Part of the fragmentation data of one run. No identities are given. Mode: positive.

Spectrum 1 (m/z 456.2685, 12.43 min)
strong (>30%): 456.269
medium (5-30%): 89.056 133.086 282.177 307.174 387.226 389.724 445.283 454.220
weak (<5%): 90.978 115.035 131.085 147.078 171.061 197.113 228.142 233.189 254.963 275.200 304.186 317.208 319.134 363.162 389.221 393.676 419.228 453.283 453.792

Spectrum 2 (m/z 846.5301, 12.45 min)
strong (>30%): 846.526
medium (5-30%): 713.449 842.579
weak (<5%): 89.061 133.088 177.105 178.141 199.091 202.083 216.171 218.081 287.142 315.176 342.773 375.205 479.249 567.265 567.304 581.361 595.326 663.428 773.427 774.431 807.982 825.562 842.810 843.125 843.573

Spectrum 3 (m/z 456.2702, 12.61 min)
strong (>30%): 456.268
medium (5-30%): 133.082 210.117 232.134 256.921 270.135 308.188 348.249 349.237 389.212 414.275 453.774
weak (<5%): 121.074 139.112 190.899 215.088 220.119 234.196 272.156 326.200 351.197 357.789 363.190 427.040 436.795 446.285 451.223 452.230

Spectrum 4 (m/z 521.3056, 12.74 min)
strong (>30%): 521.309
medium (5-30%): 89.058 133.088 184.892 185.077 190.899 210.124 246.916 251.139 254.138 270.148 292.153 309.194 327.179 348.233 357.866 381.210 393.197 437.263 451.229 455.252 455.749 456.258 503.307 509.332 511.308 511.816 512.830

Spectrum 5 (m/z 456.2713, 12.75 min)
strong (>30%): 456.272
medium (5-30%): 87.043 133.083 144.084 199.095 210.111 233.192 276.154 336.186 348.716 368.227 415.273 445.291 451.203 453.796
weak (<5%): 115.049 162.905 164.105 216.987 231.108 234.192 243.117 254.145 271.158 277.201 309.192 392.250 408.211

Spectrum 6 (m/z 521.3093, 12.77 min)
strong (>30%): 521.303
medium (5-30%): 89.058 121.073 122.070 133.080 144.079 166.080 177.114 188.100 190.902 210.118 211.129 218.932 254.149 260.165 304.702 339.177 348.726 393.210 421.236 446.312 451.229 455.258 489.074 501.347 503.301 511.311 511.814

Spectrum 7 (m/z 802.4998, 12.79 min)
strong (>30%): 802.500
medium (5-30%): 669.416 798.545
weak (<5%): 133.081 171.067 188.059 227.124 232.099 244.127 246.105 287.147 303.144 331.174 375.198 419.217 420.216 435.213 463.244 493.316 523.281 551.271 551.308 567.297 730.415 781.541 799.540 800.540 800.861

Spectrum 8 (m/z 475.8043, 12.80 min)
strong (>30%): 89.060 133.086 177.111 188.099 210.117 304.697 408.754 411.230 411.729 459.280 467.288 467.799 473.332 475.802
medium (5-30%): 121.063 144.076 146.094 158.961 165.091 199.104 209.118 233.193 277.212 309.187 326.204 465.318 473.288 474.284

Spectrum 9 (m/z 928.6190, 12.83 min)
strong (>30%): 757.474 758.470 928.624
medium (5-30%): 89.058 121.062 131.068 133.085 165.087 214.099 215.091 233.183 234.188 259.200 277.220 287.143 337.179 537.340 625.372 713.447 759.486 801.498 911.610 912.612
weak (<5%): 142.938 149.044 299.065 541.155 926.833

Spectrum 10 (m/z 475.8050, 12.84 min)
strong (>30%): 89.060 121.065 133.084 134.087 165.089 177.111 188.101 209.112 210.113 221.141 254.143 277.218 407.197 409.248 411.731 459.273 464.819 467.288
medium (5-30%): 87.040 113.128 174.048 232.133 243.135 298.173 409.206 464.762 465.815 475.805

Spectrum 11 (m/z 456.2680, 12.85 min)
strong (>30%): 456.271
medium (5-30%): 82.950 89.023 133.081 210.115 332.165 363.175 389.220 389.705 407.197 445.778 453.359 453.787
weak (<5%): 150.069 166.084 192.113 276.150 283.831 286.814 303.130 361.223 383.272 394.198 419.247 438.239 451.227 453.301 454.304

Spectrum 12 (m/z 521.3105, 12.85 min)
strong (>30%): 133.083 521.307
medium (5-30%): 121.063 166.084 188.102 190.886 190.907 205.880 210.115 221.141 225.134 233.192 243.124 252.872 259.118 262.133 298.972 301.108 326.207 360.766 400.250 435.215 451.244 455.252 503.303 511.302 511.793 512.327

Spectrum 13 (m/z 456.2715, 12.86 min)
strong (>30%): 456.269
medium (5-30%): 113.131 133.083 165.101 167.104 177.051 188.107 190.907 191.103 199.148 204.101 254.142 259.198 267.134 274.175 277.204 287.152 304.692 314.169 318.979 322.986 348.162 407.206 445.277 445.784 451.222 453.231
weak (<5%): 111.014

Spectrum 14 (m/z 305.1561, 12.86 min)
strong (>30%): 305.156
medium (5-30%): 303.146
weak (<5%): 91.048 162.898 184.131 238.023 262.829 262.951

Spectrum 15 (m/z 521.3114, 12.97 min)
strong (>30%): 133.087 190.902 455.242 503.304 521.312
medium (5-30%): 80.056 89.059 91.068 166.085 167.094 177.108 178.121 191.906 210.116 222.854 296.195 326.708 380.707 385.157 393.220 448.280 455.282 464.278 495.260 509.842 511.814 512.346 518.356

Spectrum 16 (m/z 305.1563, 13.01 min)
strong (>30%): 305.156
medium (5-30%): 212.235 303.139
weak (<5%): 113.050 184.887 282.888

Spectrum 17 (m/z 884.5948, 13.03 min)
strong (>30%): 713.445 884.591
medium (5-30%): 89.061 133.075 147.079 177.113 178.116 233.188 242.032 269.249 277.210 714.456 715.463 867.572
weak (<5%): 119.088 155.069 165.086 166.085 217.117 234.193 321.241 395.001 463.248 574.342 757.466 868.570 869.573 882.613

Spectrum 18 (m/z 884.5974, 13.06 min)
strong (>30%): 713.447 884.596
medium (5-30%): 89.058 121.064 133.087 177.109 233.188 234.193 277.215 278.211 311.294 714.445 715.442 867.585 868.560
weak (<5%): 124.074 161.111 171.061 215.100 219.123 259.207 260.217 269.243 306.857 371.008 372.875 391.204 683.011

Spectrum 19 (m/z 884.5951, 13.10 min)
strong (>30%): 713.443 884.597
medium (5-30%): 87.046 133.084 177.113 233.191 277.211 714.444 715.447 867.560 869.590
weak (<5%): 89.057 128.061 133.104 135.077 164.079 177.092 247.209 259.113 278.226 287.151 321.249 397.240 456.275 714.152 868.569 869.512 880.593

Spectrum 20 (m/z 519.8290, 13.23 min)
strong (>30%): 89.061 90.980 133.088 165.086 209.113 232.125 234.190 265.160 277.205 309.198 349.114 358.809 444.255 455.245 503.300 504.312 508.839 509.343 511.822 516.367 517.344 517.852 519.826
medium (5-30%): 89.038 164.901 166.095 188.107 452.784

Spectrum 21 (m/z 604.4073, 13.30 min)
strong (>30%): 604.400
medium (5-30%): 133.081 161.083 165.096 167.103 175.094 177.112 209.134 233.188 234.171 234.198 235.036 277.211 299.185 311.317 323.242 447.262 451.199 467.682 476.302 491.283 523.818 537.333 538.338 559.368 591.356 593.329 602.422

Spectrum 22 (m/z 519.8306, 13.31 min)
strong (>30%): 89.060 121.064 133.087 177.110 188.100 190.904 199.057 210.114 221.138 233.186 254.141 277.216 323.730 342.782 370.231 452.777 453.279 455.256 455.759 501.360 503.298 508.841 509.355 517.347 519.826
medium (5-30%): 94.072 167.092 219.120

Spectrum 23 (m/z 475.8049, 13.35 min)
strong (>30%): 87.043 89.061 121.064 133.085 210.123 221.143 233.190 277.217 348.229 409.254 411.233 411.747 459.278 465.314
medium (5-30%): 144.082 166.093 177.112 188.098 254.151 270.152 277.068 293.185 325.900 393.197 408.747 446.286 467.269 473.336

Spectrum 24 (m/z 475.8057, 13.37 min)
strong (>30%): 89.061 102.064 133.084 177.108 408.752 411.227 459.283 467.293 475.801
medium (5-30%): 82.943 117.090 131.069 165.089 210.116 233.186 243.147 248.129 314.172 383.248 409.242 451.237 460.279 464.817 467.790 467.828 473.229 473.270 473.356

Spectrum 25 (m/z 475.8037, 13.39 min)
strong (>30%): 87.045 89.059 121.065 133.085 177.109 221.139 232.135 277.221 282.177 292.159 411.232 456.801 457.310 459.271 460.283 464.810 465.305 467.288 475.809
medium (5-30%): 233.182 265.164 323.214 353.218 400.749 451.223 467.794 473.343 473.363

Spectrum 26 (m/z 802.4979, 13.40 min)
strong (>30%): 802.500
medium (5-30%): 798.547
weak (<5%): 89.060 127.033 171.062 172.066 183.101 233.192 243.111 259.112 288.141 303.135 315.170 331.172 347.161 375.199 435.206 479.243 507.270 523.266 551.300 567.294 669.416 671.425 720.276 729.400 781.521 799.555

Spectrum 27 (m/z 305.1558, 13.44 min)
strong (>30%): 305.158
medium (5-30%): 303.132
weak (<5%): 164.903 220.897 225.221 237.103

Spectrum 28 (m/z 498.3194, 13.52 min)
strong (>30%): 495.319 496.321
medium (5-30%): 133.086 177.110 277.217
weak (<5%): 179.087 233.193 326.199 407.204 433.747 496.393 498.317

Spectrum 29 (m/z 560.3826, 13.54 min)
strong (>30%): 177.109 560.379
medium (5-30%): 92.080 133.085 150.069 165.091 167.110 188.103 191.903 209.106 210.113 221.136 222.051 225.083 232.126 233.188 277.216 283.086 285.841 322.979 404.243 433.914 447.273 493.315 515.371 547.356 553.857 555.340

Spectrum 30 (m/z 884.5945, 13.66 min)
strong (>30%): 713.446 884.594
medium (5-30%): 89.060 133.085 147.077 177.108 233.187 277.208 714.439 867.573 868.590
weak (<5%): 87.046 121.059 149.096 199.090 219.118 221.140 303.146 311.289 582.371 657.376 669.418 715.485 757.472 758.451 801.488 845.509 882.613

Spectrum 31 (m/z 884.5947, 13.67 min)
strong (>30%): 713.448 884.595
medium (5-30%): 89.061 133.085 147.080 177.110 233.191 277.215 714.448 757.473 867.584 868.576
weak (<5%): 119.046 165.087 175.095 177.148 188.064 197.992 231.173 232.092 259.199 265.177 529.316 567.293 715.486 716.446 847.482 881.577

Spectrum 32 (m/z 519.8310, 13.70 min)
strong (>30%): 87.045 133.086 209.113 221.141 233.194 277.216 326.205 453.274 453.328 455.255 500.816 502.322 503.303 508.847 509.336 511.315 511.834 512.333 517.354
medium (5-30%): 234.197 277.171 295.691 348.220 402.904 407.177 459.282 467.807 519.824

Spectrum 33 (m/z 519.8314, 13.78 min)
strong (>30%): 89.062 175.098 177.115 190.906 233.190 265.160 326.204 503.306 508.850 509.347 511.316
medium (5-30%): 93.077 102.074 113.137 133.084 147.083 219.113 226.958 278.217 304.187 342.787 432.279 455.745 464.270 472.337 511.832 517.348 517.853

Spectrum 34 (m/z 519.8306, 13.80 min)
strong (>30%): 80.947 89.060 119.085 133.086 177.112 184.891 208.145 221.135 232.128 233.198 276.155 277.223 299.177 304.199 393.211 452.777 453.288 455.265 500.321 503.311 511.320 517.364 519.829
medium (5-30%): 165.094 216.928 274.184 346.247 508.826

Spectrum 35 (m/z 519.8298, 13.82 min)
strong (>30%): 121.065 133.085 226.951 277.215 453.272 501.340 503.303 505.287 511.325 517.356 519.835
medium (5-30%): 147.075 175.101 177.113 183.061 190.118 215.999 219.118 230.185 243.147 321.245 327.217 450.237 472.333 511.782 511.821 517.402 517.858

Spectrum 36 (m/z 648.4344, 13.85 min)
strong (>30%): 277.217 581.367 648.428
medium (5-30%): 89.059 90.982 115.074 119.047 159.139 165.092 177.110 188.104 221.133 233.131 233.181 235.135 244.165 262.197 271.152 302.210 306.776 403.240 476.338 494.265 508.355 544.823 581.418 582.368 645.516

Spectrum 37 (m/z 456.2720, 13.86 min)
strong (>30%): 456.267
medium (5-30%): 89.059 90.976 121.064 133.084 151.093 166.079 213.111 232.091 232.128 234.194 245.124 254.142 257.133 282.175 287.156 313.164 315.176 324.000 324.984 348.224 363.174 390.217 405.253 407.206 445.273 445.792 454.243

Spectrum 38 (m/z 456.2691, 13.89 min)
strong (>30%): 456.273
medium (5-30%): 80.946 89.061 133.088 144.078 148.931 166.089 184.876 188.101 189.110 215.086 218.916 220.956 225.123 232.127 248.138 258.994 259.114 262.146 282.693 287.159 407.210 436.210 438.235 445.271 445.779 453.228 453.793

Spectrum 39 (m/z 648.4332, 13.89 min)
strong (>30%): 277.215 581.364 645.497 648.435
medium (5-30%): 89.062 162.014 173.098 178.130 184.889 186.122 215.146 216.926 226.950 233.172 233.194 234.192 249.915 260.118 271.150 278.225 295.269 313.197 459.290 566.836 582.371 633.410 645.363 646.512

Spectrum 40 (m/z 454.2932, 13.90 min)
strong (>30%): 451.294 452.298
medium (5-30%): 89.059 113.130 119.090 122.067 133.082 144.077 165.088 166.088 188.101 191.097 199.088 216.115 264.987 304.198 320.866 347.168 347.271 389.719 408.191 412.090 443.300 451.228
weak (<5%): 182.092 264.921 320.003 452.236

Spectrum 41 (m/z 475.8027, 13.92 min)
strong (>30%): 80.958 89.060 121.065 131.068 133.085 177.109 210.112 216.057 232.128 235.130 283.175 293.700 304.198 326.205 370.809 405.267 408.742 411.225 411.727 419.221 459.280 467.293 473.324
medium (5-30%): 233.196 331.176 435.207 460.278 467.783

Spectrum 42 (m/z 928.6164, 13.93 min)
strong (>30%): 757.466 928.620
medium (5-30%): 177.122 207.011 233.191 259.221 277.202 277.225 574.367 625.383 655.353 669.410 758.475 758.524 759.490 801.506 911.596
weak (<5%): 91.053 99.081 133.087 147.081 191.107 297.091 348.183 541.335 595.333 713.460 912.602

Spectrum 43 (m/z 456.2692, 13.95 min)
strong (>30%): 456.269
medium (5-30%): 89.060 133.085 150.060 162.991 188.107 190.907 218.912 248.137 255.931 259.120 289.213 304.194 311.320 349.187 371.825 389.209 391.211 445.283 452.236 453.229
weak (<5%): 172.063 277.211 361.223 407.180 454.282

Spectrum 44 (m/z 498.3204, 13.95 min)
strong (>30%): 495.318
medium (5-30%): 89.059 121.063 133.086 165.092 233.192 304.199 433.742 496.325
weak (<5%): 277.219 486.836 489.804 494.312

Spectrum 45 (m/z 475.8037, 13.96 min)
strong (>30%): 89.063 121.062 133.085 147.078 165.091 166.084 177.108 210.116 221.141 233.188 254.140 276.161 316.190 349.189 361.214 391.193 407.187 411.227 411.725 459.272 460.274 464.807 467.295 473.266
medium (5-30%): 191.104 232.129 445.271 467.800

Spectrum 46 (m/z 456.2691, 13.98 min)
strong (>30%): 456.267
medium (5-30%): 89.061 103.074 121.065 165.086 166.083 185.078 189.052 226.954 233.189 249.132 250.094 282.182 283.180 298.171 348.712 371.230 389.212 389.729 390.228 415.240 445.280 446.196 446.275 451.233 452.243 453.211 453.791

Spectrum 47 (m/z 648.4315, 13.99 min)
strong (>30%): 581.360 648.429
medium (5-30%): 82.946 107.966 117.091 150.063 177.108 233.192 234.192 275.086 276.144 277.221 278.207 317.890 361.231 412.858 447.251 505.332 544.870 581.410 582.376 603.402 621.418 632.411 635.384 640.925 645.365 646.822

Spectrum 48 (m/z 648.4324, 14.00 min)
strong (>30%): 581.365 648.431
medium (5-30%): 133.083 135.083 147.078 150.057 163.074 165.089 177.112 195.961 233.148 233.190 264.082 277.212 278.212 301.175 315.957 352.877 361.246 476.994 481.254 545.329 582.370 605.344 610.884 631.407 644.496 646.475

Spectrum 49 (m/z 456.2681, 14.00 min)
strong (>30%): 456.267
medium (5-30%): 89.058 160.034 165.079 188.108 210.116 213.114 232.129 243.119 329.104 445.267 453.221
weak (<5%): 113.061 113.135 149.102 181.993 199.092 218.919 259.213 263.149 277.217 286.091 349.228 356.028 389.203 393.199 407.204 408.201

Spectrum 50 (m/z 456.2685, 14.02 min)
strong (>30%): 456.268
medium (5-30%): 113.135 131.073 133.082 166.087 167.092 188.102 232.129 233.131 389.216 445.284 452.232 454.222 454.279
weak (<5%): 165.098 171.015 204.102 231.967 238.067 271.153 287.144 304.187 308.112 322.229 428.222 450.250 451.255 451.952

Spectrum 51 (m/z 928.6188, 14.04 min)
strong (>30%): 371.099 757.473 928.624
medium (5-30%): 89.061 121.065 133.088 218.922 223.063 225.040 226.040 233.186 277.216 285.011 287.010 299.061 300.059 355.072 356.069 359.020 361.027 371.058 372.104 430.089 432.090 445.114 446.117 758.470 801.493

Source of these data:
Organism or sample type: Citrus sinensis
Mass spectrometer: maXis 4G
Extract: ethanol (100%)
Material: leaf
Project: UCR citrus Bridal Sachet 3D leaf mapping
